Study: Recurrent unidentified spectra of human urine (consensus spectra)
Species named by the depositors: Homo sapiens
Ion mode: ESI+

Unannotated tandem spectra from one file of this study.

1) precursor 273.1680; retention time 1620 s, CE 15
273.1675 <999>
250.9009 <93>
178.2278 <54>
226.9984 <41>
268.9112 <40>
232.8894 <36>
224.9226 <35>
90.9764 <29>
198.0024 <28>
82.9448 <26>
228.9989 <23>
83.0342 <17>

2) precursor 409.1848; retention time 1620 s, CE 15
409.1839 <999>
80.9480 <26>
344.7979 <25>
220.9346 <24>
362.8092 <22>
128.9461 <18>
404.0524 <15>
322.9057 <15>
90.9768 <15>
273.7609 <15>
308.2195 <15>
71.9285 <15>

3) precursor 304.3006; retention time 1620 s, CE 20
304.3006 <999>
212.2376 <41>

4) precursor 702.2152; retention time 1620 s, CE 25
355.0707 <999>
371.1017 <696>
223.0643 <458>
359.0299 <420>
299.0621 <377>
445.1211 <360>
429.0901 <339>
285.0102 <319>
91.0574 <192>
178.2145 <163>
73.0469 <152>
297.0828 <119>
341.0178 <111>
281.0515 <106>
167.0559 <94>
149.0452 <92>
458.1388 <72>
225.0433 <70>
435.1161 <65>
399.8088 <65>
239.0951 <65>
420.6982 <63>
286.3416 <62>
576.0705 <62>
308.8866 <61>
173.9619 <59>
223.0525 <58>
143.8961 <58>

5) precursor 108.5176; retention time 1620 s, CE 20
86.0066 <999>
67.9349 <331>
85.0069 <325>
92.9666 <110>
90.8843 <105>
78.9544 <91>
95.9510 <84>

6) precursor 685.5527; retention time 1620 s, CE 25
317.2082 <999>
685.5526 <288>
318.2116 <111>
359.0280 <23>

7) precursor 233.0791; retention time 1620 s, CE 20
233.0799 <999>
163.0281 <379>
189.0439 <270>
207.0544 <266>
194.9113 <173>
84.9600 <151>
153.0291 <140>
210.8995 <111>
209.9786 <107>
195.9094 <101>
212.9222 <80>
145.0176 <80>
96.9221 <63>
119.0019 <62>
175.1316 <51>
110.0126 <41>
176.9015 <41>
213.9196 <40>
137.0120 <39>
102.9701 <38>
150.9982 <36>
174.1290 <36>
182.0119 <35>
181.0376 <35>

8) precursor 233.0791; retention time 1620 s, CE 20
233.0798 <999>
207.0542 <357>
163.0283 <304>
189.0441 <232>
194.9115 <203>
84.9600 <126>
119.0018 <84>
145.0176 <83>
186.0444 <79>
100.9911 <77>
210.8991 <75>
212.9224 <59>
209.9794 <58>
164.9963 <56>
215.0898 <53>
181.0385 <52>
195.9097 <51>
64.0315 <49>
114.8793 <49>
102.9705 <48>
123.0825 <44>
110.8943 <44>

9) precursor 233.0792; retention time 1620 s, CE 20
233.0796 <999>
163.0282 <288>
207.0545 <262>
189.0438 <216>
194.9115 <162>
84.9599 <123>
119.0020 <95>
145.0173 <75>
212.9225 <74>
195.9092 <66>
223.9044 <57>
215.0894 <55>
181.0388 <50>
206.9122 <48>
224.9230 <45>
153.0292 <44>
164.0005 <43>
209.9785 <43>
231.0557 <43>
142.1421 <40>
69.9775 <23>
66.8824 <22>

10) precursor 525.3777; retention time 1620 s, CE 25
525.3773 <999>
90.9770 <39>
135.8189 <33>
240.8727 <32>
461.8077 <31>
384.3160 <31>
505.0277 <29>
471.6534 <28>
371.2701 <20>
146.0294 <17>

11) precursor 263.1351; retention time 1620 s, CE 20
263.1361 <999>
217.8348 <7>
232.0763 <7>
242.1633 <7>
229.1563 <7>
124.8944 <6>
141.0992 <6>

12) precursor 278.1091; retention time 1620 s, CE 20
278.1090 <999>
259.8909 <50>
251.1322 <49>
77.9768 <48>
263.7378 <47>
233.0694 <47>
186.8969 <44>
206.2643 <43>
236.7780 <27>
169.0207 <27>

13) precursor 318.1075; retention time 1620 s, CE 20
295.0905 <999>
318.1061 <267>
294.9097 <201>
276.8994 <139>
253.9002 <82>
271.8937 <65>
308.8080 <61>
254.8940 <57>
293.0737 <42>
57.9738 <40>
245.0174 <40>
277.0806 <40>
253.8618 <38>
241.0331 <38>
195.0021 <37>
127.8551 <36>
159.2048 <36>
177.8897 <36>
149.8330 <33>
81.0091 <33>
170.0014 <21>

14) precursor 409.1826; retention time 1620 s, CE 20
409.1829 <999>
146.1178 <40>
376.0190 <40>
123.9976 <40>
268.8301 <39>
118.0781 <38>
351.2380 <36>
356.1443 <34>
124.0659 <23>
185.2342 <22>
51.9583 <21>
99.9174 <21>

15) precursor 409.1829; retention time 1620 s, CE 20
409.1825 <999>
336.7961 <80>
149.9920 <69>
143.1533 <68>
142.0865 <67>
196.2364 <65>
399.7710 <65>
134.8664 <44>
156.8047 <42>
301.1493 <35>

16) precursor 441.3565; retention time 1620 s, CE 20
441.3554 <999>
178.2250 <21>
422.7614 <21>
336.4042 <21>
370.3576 <20>
165.1086 <20>
163.1768 <20>
249.2058 <20>
175.1975 <19>
293.7277 <19>
57.0336 <19>
199.9027 <19>
406.9754 <19>
90.0907 <19>
413.2719 <17>
274.0870 <16>
272.8078 <11>
360.0449 <11>

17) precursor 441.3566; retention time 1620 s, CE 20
441.3553 <999>
178.2251 <27>
79.9126 <18>
92.0434 <17>
430.9850 <17>
221.9655 <16>
159.9271 <16>
141.1114 <15>
198.9916 <14>
302.9224 <14>
299.7234 <13>
329.8667 <10>
81.9675 <9>
116.1166 <9>

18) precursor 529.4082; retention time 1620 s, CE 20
529.4084 <999>
512.3881 <65>
331.2286 <44>
125.8813 <43>
450.2278 <42>
54.9455 <41>
458.2021 <41>
133.1309 <41>
430.9380 <40>
165.2109 <39>
437.9673 <37>
467.9078 <36>
313.1429 <31>
89.0602 <24>
441.4782 <23>

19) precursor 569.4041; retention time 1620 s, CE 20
569.4028 <999>
196.0858 <46>
202.8521 <45>
178.2261 <45>
210.9653 <45>
68.9444 <44>
366.4262 <43>
393.1376 <42>
354.1221 <41>
472.2350 <37>
84.0791 <23>

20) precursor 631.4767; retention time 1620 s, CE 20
631.4777 <999>
133.0862 <90>
178.2286 <86>
89.0601 <59>
491.7242 <50>
481.8598 <49>
60.9689 <47>
230.8242 <46>
90.8799 <42>
181.1351 <32>
117.0844 <27>
58.9160 <24>

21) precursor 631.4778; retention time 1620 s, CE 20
631.4774 <999>
178.2148 <93>
90.1037 <86>
229.2883 <76>
250.1181 <76>
104.9450 <73>
469.2370 <72>
356.1653 <70>
614.6937 <63>
137.0130 <60>
304.2392 <53>
103.9454 <50>
218.0560 <47>
52.9664 <42>
475.0655 <41>
168.0454 <39>
195.1110 <38>

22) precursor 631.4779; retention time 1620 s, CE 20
631.4778 <999>
178.2243 <81>
398.2620 <55>
148.8558 <52>
166.0291 <52>
102.9865 <51>
591.5001 <51>
60.9884 <51>
483.5726 <50>
320.2361 <50>
167.1349 <50>
480.7359 <50>
70.9123 <46>
435.1467 <45>
131.9716 <40>
509.0903 <37>
427.3770 <28>
175.8790 <28>

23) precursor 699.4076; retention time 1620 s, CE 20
699.4072 <999>
312.2970 <138>
311.2935 <96>
133.0849 <80>
89.0584 <61>
359.1647 <46>
104.9992 <28>
87.0429 <27>
331.1864 <23>
264.9324 <23>
333.2038 <21>
71.0844 <20>
177.1110 <8>
291.2317 <7>
313.2992 <6>
530.4961 <6>
294.1332 <6>
311.8222 <5>

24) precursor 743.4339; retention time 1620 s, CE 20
743.4336 <999>
311.2938 <269>
133.0851 <60>
89.0588 <57>
312.2972 <54>
177.1112 <19>
184.0726 <13>

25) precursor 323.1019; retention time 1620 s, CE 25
277.0963 <999>
277.8532 <938>
259.8430 <710>
233.0700 <340>
278.0997 <320>
300.8698 <144>
282.8593 <102>
232.9283 <90>
84.9598 <86>
189.0434 <83>
251.0811 <82>
234.0736 <62>
107.9668 <61>
214.9182 <60>
207.0545 <59>
187.8584 <42>
102.9702 <41>
80.9480 <39>
276.8650 <37>
143.9968 <34>
163.0279 <30>
152.9473 <29>
161.9696 <28>
259.9015 <28>
184.8890 <28>
309.0825 <27>
144.9574 <26>
237.8609 <26>

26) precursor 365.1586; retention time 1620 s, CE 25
365.1580 <999>
80.9480 <44>
90.9768 <33>
184.8888 <29>
321.1228 <26>
232.9282 <26>
233.0695 <23>
195.2104 <19>
308.3204 <18>
220.9066 <18>
76.0604 <18>
120.1577 <18>
274.1167 <17>
104.9700 <16>
51.8982 <12>
267.9165 <12>
152.0723 <10>

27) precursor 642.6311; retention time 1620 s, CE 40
335.3426 <999>
308.2955 <311>
642.6304 <244>
80.9480 <39>
90.9769 <32>
89.0600 <30>
147.9508 <27>
382.7840 <23>
235.7890 <22>
157.8081 <22>
323.7604 <22>
247.1380 <22>
95.8660 <22>
55.0194 <22>
561.3076 <21>
80.9141 <21>
300.7750 <21>
192.7851 <21>
550.5129 <20>

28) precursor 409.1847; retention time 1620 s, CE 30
409.1835 <999>
80.9480 <200>
90.9769 <78>
349.7488 <72>
57.0311 <70>
150.8232 <70>
233.8849 <69>
286.9334 <68>
361.4319 <67>
253.8714 <66>
61.0169 <66>
339.0654 <63>
67.0754 <62>
249.3116 <62>
189.8106 <62>
163.8138 <57>
390.1775 <57>
285.7089 <56>
68.0349 <53>
89.0265 <48>
368.2860 <38>
336.1259 <38>
81.0978 <37>
397.8264 <36>
55.9186 <36>

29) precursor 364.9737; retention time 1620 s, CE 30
228.9983 <999>
80.9481 <210>
202.9825 <111>
90.9766 <81>
229.9947 <46>
216.9984 <45>
343.7288 <40>
227.9577 <39>
261.1132 <39>
198.0856 <36>
81.0722 <35>
184.8885 <35>
304.8266 <35>
259.1501 <32>
148.1395 <29>
149.8684 <28>
99.0235 <21>

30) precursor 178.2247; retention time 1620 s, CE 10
155.9745 <999>
137.9873 <172>
155.9332 <121>
137.0512 <119>
137.9639 <110>
136.0479 <102>
89.0592 <85>
112.9664 <74>
114.9711 <62>
119.0852 <47>
130.9770 <38>
137.9226 <38>
95.9635 <36>
127.9794 <33>
145.9901 <28>
173.9439 <27>
96.9713 <25>
153.9931 <22>

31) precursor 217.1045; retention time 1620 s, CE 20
217.1047 <999>
153.9368 <86>
135.9262 <83>
176.9529 <41>
193.9054 <21>
193.9986 <19>
157.1223 <13>
80.9478 <12>
133.9302 <10>
151.9407 <9>
170.8894 <9>
152.9384 <8>
194.9115 <7>
176.0005 <7>
176.9717 <7>

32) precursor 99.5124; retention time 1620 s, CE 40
57.9350 <999>
58.9329 <234>
56.9650 <68>
58.0290 <33>
82.0654 <26>

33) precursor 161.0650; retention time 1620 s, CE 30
126.0441 <999>
139.0519 <643>
119.0020 <619>
119.9575 <575>
56.9650 <518>
104.0310 <513>
96.9415 <425>
78.9309 <364>
113.0363 <359>
117.0388 <301>
91.0232 <239>
100.9914 <236>
145.0176 <231>
137.0125 <186>
57.9349 <121>
114.9565 <120>
82.0177 <104>
142.0178 <87>
148.0572 <83>
161.0650 <80>
132.9696 <76>
143.0018 <70>
137.9679 <69>
105.0701 <58>
95.0256 <54>
84.9599 <47>
73.9299 <46>
100.0283 <43>

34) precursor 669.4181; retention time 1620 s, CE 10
669.4181 <999>
669.4876 <85>
668.5304 <61>
668.3993 <26>
669.5442 <12>

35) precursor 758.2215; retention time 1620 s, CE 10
758.2213 <999>
299.0609 <660>
503.1067 <579>
429.0880 <529>
281.0503 <284>
355.0691 <283>
184.0724 <160>
504.1071 <137>
221.0834 <99>
430.0884 <95>
239.0940 <88>
295.1022 <78>
300.0613 <65>
369.1212 <34>
136.0470 <29>
356.0694 <22>
282.0504 <21>
420.3236 <13>

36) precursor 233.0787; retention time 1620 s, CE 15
233.0789 <999>
209.9806 <469>
191.9715 <373>
210.9804 <186>
96.9218 <171>
191.9939 <124>
173.0783 <119>
206.9754 <67>
175.1311 <55>
148.0041 <52>
202.9803 <52>
203.0115 <17>
192.9697 <9>

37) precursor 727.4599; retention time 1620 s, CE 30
727.4597 <999>
359.2180 <10>
89.0581 <10>

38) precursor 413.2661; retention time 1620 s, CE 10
413.2661 <999>
397.2952 <46>
271.1538 <35>

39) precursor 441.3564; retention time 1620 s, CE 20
441.3555 <999>
114.0663 <6>

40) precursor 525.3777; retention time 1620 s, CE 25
525.3771 <999>
80.9479 <24>
90.9767 <6>

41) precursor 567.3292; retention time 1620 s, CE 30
567.3295 <999>
311.2940 <478>
312.2973 <120>
89.0590 <50>
133.0852 <30>
226.9509 <30>
71.0847 <21>
90.9759 <19>
57.0692 <18>
158.9634 <18>
95.0848 <15>
184.0727 <11>

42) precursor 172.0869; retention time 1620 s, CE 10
172.0870 <999>
130.0499 <33>
131.9298 <19>
149.9404 <15>
149.0226 <8>
148.0268 <7>
130.9328 <6>
121.9567 <6>
88.9525 <6>

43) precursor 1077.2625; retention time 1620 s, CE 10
1077.2614 <999>
373.0947 <94>
371.0965 <78>
372.0972 <70>
447.1137 <63>
446.1163 <43>
374.0952 <40>
445.1155 <39>
448.1145 <34>
355.0657 <34>
357.0626 <32>
431.0825 <29>
356.0660 <27>
505.1016 <24>
430.0857 <20>
449.1124 <19>
429.0848 <17>
432.0827 <16>
506.1021 <15>
358.0637 <14>
375.0929 <13>
299.0567 <13>
521.1337 <12>
504.1041 <11>
226.9459 <10>
507.1003 <9>
433.0810 <9>
301.0543 <9>

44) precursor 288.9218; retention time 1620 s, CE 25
90.9755 <999>
220.9341 <96>

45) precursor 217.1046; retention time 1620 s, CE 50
80.9471 <999>
94.8984 <377>
74.9301 <307>
153.9364 <199>
116.9713 <196>
118.9668 <181>
135.9260 <175>
56.9639 <171>
92.9029 <165>
93.0564 <128>
93.9006 <109>
55.9334 <98>
98.9858 <98>
62.9281 <82>
172.9552 <61>
116.9965 <59>
176.9522 <58>
92.9488 <54>
106.0644 <54>
142.0770 <52>
84.0799 <52>
112.9094 <50>
170.8890 <41>
91.0534 <31>
57.9338 <31>
76.9271 <27>
139.9874 <24>
55.0533 <22>

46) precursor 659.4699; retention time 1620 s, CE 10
659.4695 <999>
459.2783 <10>
227.1978 <6>

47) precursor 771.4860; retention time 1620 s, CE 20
771.4857 <999>

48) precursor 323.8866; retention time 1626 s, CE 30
277.8534 <999>
277.0963 <745>
259.8430 <703>
233.0699 <585>
278.0998 <294>
179.8766 <226>
207.0543 <224>
189.0438 <174>
163.0284 <162>
187.8583 <160>
251.0804 <136>
84.9598 <129>
232.9279 <123>
300.8691 <113>
234.0732 <109>
282.8586 <92>
197.8424 <83>
214.9178 <81>
215.8525 <63>
231.9053 <53>
178.2258 <52>
145.0172 <50>
169.8922 <49>
100.9670 <47>
250.9386 <47>
93.0366 <46>
125.9863 <46>
210.8740 <46>

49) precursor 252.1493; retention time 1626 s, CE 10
252.1494 <999>
211.0124 <40>
211.9572 <17>
229.0227 <16>
212.0202 <13>
80.9476 <11>
228.9879 <9>
229.0015 <9>
211.1076 <9>
136.0478 <8>
211.9957 <8>
230.0207 <7>
139.0666 <7>
210.9775 <7>
229.9567 <5>
184.8890 <5>

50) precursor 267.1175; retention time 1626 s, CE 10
267.1178 <999>
130.0487 <24>
220.9036 <10>
131.0523 <8>
207.0997 <8>

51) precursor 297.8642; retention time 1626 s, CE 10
80.9480 <999>
229.9955 <828>
90.9768 <400>
297.8642 <250>
256.9157 <171>
292.9136 <117>
274.8634 <112>
229.8762 <105>
274.9032 <90>
228.9977 <80>
253.8737 <79>
199.0037 <78>
136.0622 <57>
280.1545 <56>
113.8538 <47>
292.8755 <47>
269.8974 <45>
184.8171 <45>
250.1454 <44>
285.8730 <44>
116.9779 <41>
98.9120 <40>
180.7813 <40>
150.1165 <40>
221.9204 <39>
115.8853 <38>
240.9517 <25>
187.0312 <25>
